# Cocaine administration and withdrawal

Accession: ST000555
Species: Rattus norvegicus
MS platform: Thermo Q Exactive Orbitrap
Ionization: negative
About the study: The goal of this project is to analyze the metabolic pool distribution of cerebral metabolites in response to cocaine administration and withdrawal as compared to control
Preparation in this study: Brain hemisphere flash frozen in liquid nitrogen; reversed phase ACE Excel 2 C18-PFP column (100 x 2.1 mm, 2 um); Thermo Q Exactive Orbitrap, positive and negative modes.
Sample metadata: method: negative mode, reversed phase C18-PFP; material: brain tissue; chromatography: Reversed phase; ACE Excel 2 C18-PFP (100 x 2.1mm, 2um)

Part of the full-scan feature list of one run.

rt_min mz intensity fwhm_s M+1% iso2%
3.15 330.1 7.6e3 2 31 -
3.15 792.8 7.5e3 3 - -
3.15 632.8 7.2e3 3 51 -
3.15 253.2 6.7e3 2 - -
3.15 701.2 6.5e3 2 38 -
3.15 299.7 6.4e3 3 - -
3.15 235.2 5.9e3 2 - -
3.15 516.1 5.6e3 2 - -
3.16 515.2 1.0e4 2 - -
3.16 328.0 9.4e3 5 33 -
3.16 858.7 9.1e3 3 - -
3.17 354.1 1.0e4 4 - -
3.18 956.7 5.6e3 5 64 -
3.19 989.1 1.0e4 4 - -
3.19 881.2 8.2e3 2 64 -
3.19 647.4 7.8e3 1 38 -
3.19 431.2 8.7e3 2 36 -
3.19 361.1 6.2e3 2 - -
3.20 223.2 7.1e3 3 - -
3.22 739.9 1.3e4 2 - -
3.22 848.6 5.7e3 4 - -
3.23 974.8 9.0e3 2 - -
3.23 740.2 6.8e3 4 - -
3.23 158.1 1.1e4 2 - -
3.23 285.2 1.0e4 2 30 15
3.23 488.2 8.7e3 3 - -
3.23 756.5 5.8e3 6 - -
3.24 980.3 6.3e3 3 - -
3.25 376.1 6.8e3 3 - -
3.25 391.3 5.7e3 6 - -
3.27 694.9 1.3e4 3 - -
3.27 320.0 8.2e3 2 - -
3.27 403.3 5.7e3 2 27 -
3.28 675.1 1.2e4 2 43 17
3.28 359.2 9.8e3 2 - -
3.28 996.2 5.8e3 4 91 -
3.28 931.9 5.8e3 3 55 -
3.29 800.8 2.0e4 4 - -
3.29 801.6 2.0e4 2 - -
3.29 844.8 1.0e4 3 - -
3.29 823.2 6.2e3 3 42 -
3.30 844.3 7.1e3 4 68 -
3.30 390.3 6.4e3 6 - -
3.31 341.2 8.2e3 3 - -
3.31 197.0 9.8e3 3 - -
3.31 322.1 8.1e3 2 - -
3.33 243.2 9.1e3 3 - -
3.33 787.3 7.6e3 4 51 -
3.33 784.5 7.5e3 6 - -
3.33 588.3 6.4e3 3 - -
3.34 476.2 1.5e4 2 44 13
3.34 986.7 8.3e3 3 - -
3.34 850.7 8.2e3 4 - -
3.34 815.8 8.1e3 2 34 -
3.35 670.2 9.5e3 3 - -
3.35 218.1 8.0e3 2 - -
3.35 405.3 7.4e3 3 30 -
3.35 989.8 6.2e3 2 - -
3.35 658.4 6.2e3 2 - -
3.35 354.2 6.2e3 2 - -
3.35 998.8 5.9e3 4 74 -
3.36 314.2 8.1e3 2 - -
3.37 304.1 2.8e4 2 23 13
3.37 350.2 2.7e4 2 17 10
3.37 995.2 1.4e4 3 - -
3.37 867.5 9.9e3 2 84 -
3.37 578.5 8.9e3 2 29 -
3.37 359.3 7.8e3 3 - -
3.37 493.3 6.4e3 2 45 -
3.37 899.3 6.3e3 4 50 -
3.38 796.8 1.3e4 3 - -
3.38 431.2 2.1e4 2 25 -
3.38 213.1 9.6e3 2 - -
3.38 201.0 6.1e3 3 - -
3.38 263.1 5.8e3 2 - -
3.39 292.1 1.3e4 2 - -
3.39 812.1 7.2e3 2 56 -
3.39 597.4 6.6e3 3 - -
3.40 190.1 2.5e4 2 16 -
3.40 460.3 2.0e4 2 29 15
3.40 946.2 7.0e3 2 38 -
3.41 322.2 1.2e4 2 31 -
3.41 488.3 1.1e4 2 24 -
3.41 720.8 1.0e4 3 27 -
3.41 605.1 8.0e3 4 45 -
3.41 633.4 7.8e3 4 - -
3.42 935.2 1.9e4 4 - -
3.42 815.3 9.1e3 3 67 -
3.43 752.6 1.1e4 3 48 18
3.43 818.4 7.7e3 3 - -
3.44 774.3 1.8e4 4 - -
3.44 324.2 1.2e4 2 26 -
3.44 281.1 1.2e4 2 20 -
3.44 783.1 9.2e3 4 43 -
3.44 795.8 6.2e3 3 - -
3.45 513.1 6.2e3 2 - -
3.46 925.6 1.7e4 3 - -
3.46 979.4 1.2e4 3 33 -
3.46 851.5 1.1e4 3 - -
3.46 978.4 9.9e3 5 - -
3.46 634.7 9.9e3 6 - -
3.46 953.8 6.5e3 3 - -
3.46 872.5 6.3e3 2 47 -
3.46 908.5 6.2e3 3 - -
3.46 809.7 5.6e3 4 - -
3.47 925.0 2.6e4 3 67 -
3.47 824.8 2.5e4 2 - -
3.47 381.3 1.4e4 2 31 -
3.47 948.0 1.4e4 4 - -
3.47 861.6 1.3e4 3 34 -
3.47 659.7 8.2e3 3 - -
3.47 990.5 7.6e3 3 - -
3.47 916.6 6.8e3 3 69 -
3.47 968.2 5.7e3 7 - -
3.48 905.9 1.4e4 2 - -
3.48 915.8 6.1e3 3 - -
3.48 433.2 5.8e3 3 35 -
3.48 791.8 9.9e3 2 67 -
3.49 386.3 1.7e4 2 21 -
3.49 996.0 1.4e4 3 - -
3.49 759.4 8.7e3 5 - -
3.49 907.9 8.0e3 5 - -
3.50 663.6 7.3e3 3 - -
3.50 759.8 6.0e3 2 - -
3.50 334.2 5.6e3 3 - -
3.51 831.8 6.7e3 4 47 -
3.52 323.2 6.2e3 2 - -
3.52 994.9 5.6e3 2 - -
3.52 964.2 3.4e4 6 35 -
3.52 195.1 8.7e3 3 20 -
3.52 801.6 6.8e3 4 - -
3.52 239.0 6.7e3 3 - -
3.53 849.7 1.3e4 2 - -
3.53 372.2 5.7e3 5 - -
3.54 619.1 3.7e4 2 - -
3.54 708.6 2.1e4 2 - -
3.54 375.1 1.3e4 2 30 -
3.55 377.1 9.2e3 2 - -
3.55 872.9 9.2e3 4 75 -
3.55 921.8 7.6e3 4 - -
3.55 848.9 5.9e3 4 - -
3.56 922.3 1.6e4 2 32 -
3.56 719.1 1.2e4 2 - -
3.56 370.3 6.1e3 2 - -
3.57 159.1 8.4e3 2 - -
3.57 959.7 7.1e3 4 - -
3.59 748.0 3.5e4 2 24 -
3.59 997.8 1.7e4 2 41 -
3.59 598.3 1.5e4 2 - -
3.59 375.1 1.2e4 2 - -
3.59 755.8 1.2e4 2 - -
3.60 798.8 2.8e4 3 28 -
3.60 414.2 6.0e3 5 - -
3.61 638.9 1.7e4 3 - -
3.61 489.4 9.0e3 3 31 -
3.61 991.2 7.4e3 5 - -
3.61 997.0 6.2e3 7 - -
3.62 527.1 2.8e4 2 31 9
3.62 487.4 2.3e4 2 30 -
3.62 457.2 1.4e4 2 - -
3.62 473.4 9.3e3 2 43 -
3.62 885.9 6.6e3 2 61 -
3.63 865.3 1.3e4 3 45 -
3.63 990.4 6.8e3 3 - -
3.63 663.1 6.2e3 2 - -
3.64 995.3 2.8e4 3 42 -
3.64 777.5 5.7e3 2 - -
3.65 816.5 1.4e4 2 - -
3.65 428.3 1.0e4 5 43 -
3.65 936.4 7.5e3 3 - -
3.65 794.7 1.9e4 4 33 -
3.65 805.5 5.8e3 4 58 -
3.65 899.7 5.7e3 6 - -
3.67 410.3 2.1e4 3 39 8
3.67 336.2 9.6e3 2 - -
3.68 915.8 3.5e4 3 38 12
3.68 857.0 1.2e4 4 26 -
3.68 927.4 8.6e3 3 - -
3.68 955.4 8.0e3 3 71 -
3.68 979.6 6.1e3 5 - -
3.68 680.3 5.6e3 2 - -
3.69 903.5 8.0e3 2 - -
3.69 967.9 7.2e3 3 - -
3.69 221.1 5.9e3 4 - -
3.70 933.8 3.8e4 3 31 -
3.70 728.6 9.1e3 2 - -
3.70 986.3 7.0e3 3 - -
3.70 945.4 5.8e3 5 - -
3.70 143.1 2.0e4 9 - -
3.70 938.1 1.6e4 3 41 15
3.70 929.2 1.5e4 2 39 -
3.70 944.7 1.3e4 2 50 -
3.70 926.7 1.3e4 4 33 -
3.70 969.4 1.1e4 3 40 -
3.70 405.2 1.0e4 3 - -
3.70 408.3 6.2e3 3 - -
3.71 926.0 1.9e4 1 - -
3.71 938.7 7.7e3 5 30 -
3.72 694.6 2.6e4 2 18 -
3.72 581.3 1.7e4 3 - -
